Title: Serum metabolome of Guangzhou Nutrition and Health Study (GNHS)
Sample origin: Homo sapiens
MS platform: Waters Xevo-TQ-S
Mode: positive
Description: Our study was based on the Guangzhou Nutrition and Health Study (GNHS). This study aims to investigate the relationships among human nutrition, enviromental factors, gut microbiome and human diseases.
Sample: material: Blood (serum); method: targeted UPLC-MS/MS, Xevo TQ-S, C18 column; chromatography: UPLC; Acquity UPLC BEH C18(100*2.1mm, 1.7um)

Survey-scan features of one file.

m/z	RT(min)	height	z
297.200	1.27	1.1e4	-
121.900	1.44	3.0e4	-
297.200	1.58	3.1e7	-
300.200	1.58	2.4e6	-
121.900	1.62	1.1e7	-
